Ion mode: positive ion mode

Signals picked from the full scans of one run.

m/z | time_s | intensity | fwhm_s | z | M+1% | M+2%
600.521 | 923 | 9.3e1 | 3 | - | - | -
571.455 | 923 | 7.9e1 | 4 | - | - | -
440.402 | 923 | 7.8e1 | 6 | - | - | -
422.365 | 923 | 7.2e1 | 2 | - | - | -
656.566 | 923 | 6.4e1 | 7 | - | - | -
412.372 | 923 | 5.7e1 | 15 | - | - | -
633.577 | 923 | 5.5e1 | 5 | - | - | -
616.434 | 923 | 4.5e1 | 5 | - | - | -
690.645 | 923 | 4.3e1 | 3 | - | - | -
472.473 | 923 | 4.0e1 | 4 | - | - | -
678.237 | 923 | 3.3e1 | 4 | - | - | -
516.438 | 923 | 1.1e2 | 4 | - | - | -
658.493 | 923 | 1.0e2 | 12 | - | - | -
479.425 | 923 | 8.9e1 | 21 | - | - | -
467.418 | 923 | 8.9e1 | 5 | - | - | -
453.401 | 923 | 7.4e1 | 14 | - | - | -
676.637 | 923 | 7.2e1 | 8 | - | - | -
545.469 | 923 | 7.1e1 | 5 | - | - | -
616.443 | 923 | 5.1e1 | 10 | - | - | -
499.377 | 923 | 4.0e1 | 5 | - | - | -
424.363 | 924 | 1.2e2 | 19 | - | - | -
542.437 | 924 | 1.2e2 | 3 | - | - | -
604.551 | 924 | 1.1e2 | 4 | - | - | -
584.476 | 924 | 1.1e2 | 20 | - | - | -
539.515 | 924 | 8.9e1 | 7 | - | - | -
581.558 | 924 | 7.7e1 | 8 | - | - | -
543.441 | 924 | 6.7e1 | 11 | - | - | -
595.578 | 924 | 6.7e1 | 15 | - | - | -
443.322 | 924 | 5.9e1 | 4 | - | - | -
596.493 | 924 | 5.4e1 | 5 | - | - | -
645.598 | 924 | 5.2e1 | 6 | - | - | -
433.335 | 924 | 5.1e1 | 5 | - | - | -
457.333 | 924 | 4.8e1 | 12 | - | - | -
302.891 | 924 | 3.8e1 | 10 | - | - | -
102.088 | 924 | 3.6e1 | 8 | - | - | -
444.446 | 924 | 3.5e1 | 8 | - | - | -
491.424 | 924 | 7.6e1 | 12 | - | - | -
437.367 | 924 | 5.9e1 | 7 | - | - | -
357.255 | 924 | 4.7e1 | 12 | - | - | -
459.340 | 924 | 4.7e1 | 3 | - | - | -
663.627 | 924 | 4.3e1 | 5 | - | - | -
657.584 | 924 | 4.0e1 | 5 | - | - | -
402.279 | 924 | 2.9e1 | 6 | - | - | -
483.458 | 925 | 1.1e2 | 9 | - | - | -
602.537 | 925 | 1.0e2 | 19 | - | - | -
476.403 | 925 | 9.4e1 | 25 | - | - | -
531.453 | 925 | 7.8e1 | 8 | - | - | -
593.554 | 925 | 7.3e1 | 6 | - | - | -
449.373 | 925 | 5.7e1 | 10 | - | - | -
513.399 | 925 | 5.4e1 | 10 | - | - | -
633.595 | 925 | 5.4e1 | 6 | - | - | -
643.527 | 925 | 4.5e1 | 5 | - | - | -
399.303 | 925 | 3.8e1 | 6 | - | - | -
604.556 | 925 | 1.3e2 | 25 | - | - | -
141.959 | 925 | 7.7e1 | 10 | - | - | -
425.361 | 925 | 5.4e1 | 13 | - | - | -
704.512 | 925 | 4.6e1 | 7 | - | - | -
393.315 | 925 | 4.0e1 | 6 | - | - | -
441.411 | 925 | 4.0e1 | 6 | - | - | -
677.649 | 925 | 3.6e1 | 8 | - | - | -
420.340 | 925 | 3.5e1 | 5 | - | - | -
660.462 | 925 | 3.2e1 | 6 | - | - | -
577.521 | 926 | 9.1e1 | 5 | - | - | -
557.456 | 926 | 7.5e1 | 5 | - | - | -
408.347 | 926 | 6.4e1 | 16 | - | - | -
541.526 | 926 | 5.4e1 | 5 | - | - | -
644.454 | 926 | 5.1e1 | 5 | - | - | -
514.507 | 926 | 5.0e1 | 2 | - | - | -
541.425 | 926 | 5.0e1 | 7 | - | - | -
489.327 | 926 | 4.8e1 | 7 | - | - | -
156.993 | 926 | 3.6e1 | 14 | - | - | -
407.331 | 926 | 3.4e1 | 10 | - | - | -
117.959 | 926 | 3.1e1 | 5 | - | - | -
172.984 | 926 | 3.0e1 | 4 | - | - | -
596.581 | 926 | 9.4e1 | 3 | - | - | -
401.277 | 926 | 8.1e1 | 25 | - | - | -
540.423 | 926 | 7.9e1 | 16 | - | - | -
462.391 | 926 | 7.5e1 | 15 | - | - | -
463.388 | 926 | 6.2e1 | 19 | - | - | -
647.606 | 926 | 5.3e1 | 6 | - | - | -
494.793 | 926 | 4.7e1 | 5 | - | - | -
542.539 | 926 | 4.0e1 | 4 | - | - | -
371.279 | 926 | 4.0e1 | 5 | - | - | -
156.989 | 926 | 3.7e1 | 5 | - | - | -
600.501 | 927 | 1.2e2 | 5 | - | - | -
526.407 | 927 | 9.7e1 | 6 | - | - | -
602.546 | 927 | 9.6e1 | 4 | - | - | -
512.392 | 927 | 9.0e1 | 9 | - | - | -
555.543 | 927 | 5.5e1 | 7 | - | - | -
475.393 | 927 | 5.2e1 | 5 | - | - | -
377.319 | 927 | 3.1e1 | 6 | - | - | -
511.481 | 928 | 1.3e2 | 8 | - | - | -
271.271 | 928 | 9.1e1 | 10 | - | - | -
455.430 | 928 | 4.8e1 | 4 | - | - | -
183.967 | 928 | 3.1e1 | 4 | - | - | -
653.543 | 928 | 2.9e1 | 4 | - | - | -
582.563 | 928 | 1.0e2 | 5 | - | - | -
615.487 | 928 | 9.7e1 | 6 | - | - | -
603.538 | 928 | 7.6e1 | 21 | - | - | -
514.415 | 928 | 6.2e1 | 11 | - | - | -
379.299 | 928 | 5.7e1 | 4 | - | - | -
631.564 | 928 | 5.6e1 | 8 | - | - | -
489.404 | 928 | 5.6e1 | 2 | - | - | -
486.481 | 928 | 5.1e1 | 13 | - | - | -
672.622 | 928 | 5.1e1 | 9 | 1 | 64 | -
286.899 | 928 | 4.4e1 | 4 | - | - | -
414.390 | 928 | 3.8e1 | 9 | - | - | -
432.351 | 928 | 3.3e1 | 4 | - | - | -
582.574 | 929 | 9.9e1 | 9 | - | - | -
450.392 | 929 | 8.4e1 | 25 | - | - | -
453.393 | 929 | 7.2e1 | 4 | - | - | -
447.349 | 929 | 6.2e1 | 17 | - | - | -
527.412 | 929 | 6.0e1 | 14 | - | - | -
670.596 | 929 | 5.8e1 | 10 | - | - | -
569.466 | 929 | 5.1e1 | 9 | - | - | -
613.536 | 929 | 4.8e1 | 5 | - | - | -
611.528 | 929 | 4.8e1 | 4 | - | - | -
619.423 | 929 | 4.1e1 | 4 | - | - | -
528.534 | 929 | 3.8e1 | 6 | - | - | -
704.673 | 929 | 3.7e1 | 6 | - | - | -
419.323 | 929 | 3.4e1 | 6 | - | - | -
618.564 | 929 | 1.2e2 | 4 | - | - | -
451.382 | 929 | 7.1e1 | 5 | - | - | -
485.476 | 929 | 6.6e1 | 4 | - | - | -
703.524 | 929 | 5.9e1 | 3 | - | - | -
686.621 | 929 | 5.6e1 | 7 | - | - | -
443.329 | 929 | 5.0e1 | 5 | - | - | -
716.536 | 929 | 4.4e1 | 3 | - | - | -
675.639 | 929 | 3.6e1 | 6 | - | - | -
272.270 | 929 | 3.0e1 | 6 | - | - | -
384.348 | 929 | 2.9e1 | 5 | - | - | -
410.344 | 930 | 1.1e2 | 32 | - | - | -
587.508 | 930 | 9.1e1 | 4 | - | - | -
545.466 | 930 | 8.1e1 | 6 | - | - | -
422.362 | 930 | 7.4e1 | 4 | - | - | -
449.365 | 930 | 6.5e1 | 8 | - | - | -
499.387 | 930 | 5.2e1 | 5 | - | - | -
428.408 | 930 | 4.8e1 | 8 | - | - | -
661.618 | 930 | 4.4e1 | 4 | - | - | -
433.341 | 930 | 4.1e1 | 4 | - | - | -
556.569 | 930 | 3.7e1 | 9 | - | - | -
706.690 | 930 | 3.4e1 | 6 | - | - | -
147.940 | 930 | 3.3e1 | 3 | - | - | -
402.279 | 930 | 3.3e1 | 3 | - | - | -
398.364 | 930 | 3.1e1 | 5 | - | - | -
539.511 | 930 | 1.2e2 | 3 | - | - | -
465.397 | 930 | 9.4e1 | 11 | - | - | -
593.557 | 930 | 9.4e1 | 3 | - | - | -
485.366 | 930 | 7.2e1 | 24 | - | - | -
638.635 | 930 | 6.2e1 | 13 | - | - | -
429.307 | 930 | 5.3e1 | 11 | - | - | -
394.340 | 930 | 5.1e1 | 4 | - | - | -
494.795 | 930 | 4.7e1 | 3 | - | - | -
273.166 | 930 | 4.6e1 | 15 | - | - | -
597.481 | 930 | 4.5e1 | 3 | - | - | -
458.348 | 930 | 4.4e1 | 9 | - | - | -
158.963 | 930 | 3.0e1 | 8 | - | - | -
634.601 | 931 | 1.2e2 | 19 | 1 | 46 | -
599.510 | 931 | 6.7e1 | 3 | - | - | -
448.372 | 931 | 6.1e1 | 15 | - | - | -
421.339 | 931 | 5.8e1 | 3 | - | - | -
688.640 | 931 | 5.1e1 | 14 | - | - | -
313.236 | 931 | 4.4e1 | 18 | - | - | -
467.416 | 931 | 9.4e1 | 4 | - | - | -
436.376 | 931 | 8.6e1 | 7 | - | - | -
650.627 | 931 | 7.8e1 | 25 | - | - | -
658.605 | 931 | 6.2e1 | 10 | - | - | -
397.333 | 931 | 5.4e1 | 10 | - | - | -
627.526 | 931 | 4.4e1 | 4 | - | - | -
419.318 | 931 | 4.1e1 | 3 | - | - | -
172.980 | 931 | 3.3e1 | 8 | - | - | -
483.449 | 932 | 1.1e2 | 6 | - | - | -
464.410 | 932 | 1.1e2 | 8 | - | - | -
662.632 | 932 | 7.7e1 | 7 | - | - | -
517.437 | 932 | 7.5e1 | 4 | - | - | -
443.322 | 932 | 7.1e1 | 5 | - | - | -
142.991 | 932 | 6.5e1 | 18 | - | - | -
439.372 | 932 | 6.4e1 | 3 | - | - | -
459.327 | 932 | 6.0e1 | 9 | - | - | -
101.508 | 932 | 5.9e1 | 50 | - | - | -
730.536 | 932 | 3.9e1 | 8 | - | - | -
458.462 | 932 | 3.5e1 | 5 | - | - | -
243.882 | 932 | 1.3e2 | 34 | 1 | 23 | 45
584.481 | 932 | 1.1e2 | 6 | - | - | -
483.455 | 932 | 9.7e1 | 10 | - | - | -
505.442 | 932 | 9.6e1 | 5 | - | - | -
610.594 | 932 | 9.3e1 | 3 | - | - | -
660.602 | 932 | 8.4e1 | 7 | - | - | -
642.561 | 932 | 7.3e1 | 5 | - | - | -
540.420 | 932 | 6.8e1 | 9 | - | - | -
463.381 | 932 | 6.5e1 | 12 | - | - | -
282.276 | 932 | 4.9e1 | 7 | - | - | -
457.327 | 932 | 4.4e1 | 5 | - | - | -
531.362 | 932 | 3.7e1 | 5 | - | - | -
224.985 | 932 | 3.0e1 | 5 | - | - | -
497.472 | 933 | 1.1e2 | 7 | - | - | -
575.511 | 933 | 1.0e2 | 19 | - | - | -
648.620 | 933 | 9.6e1 | 6 | - | - | -
517.427 | 933 | 8.2e1 | 7 | - | - | -
609.589 | 933 | 7.1e1 | 18 | - | - | -
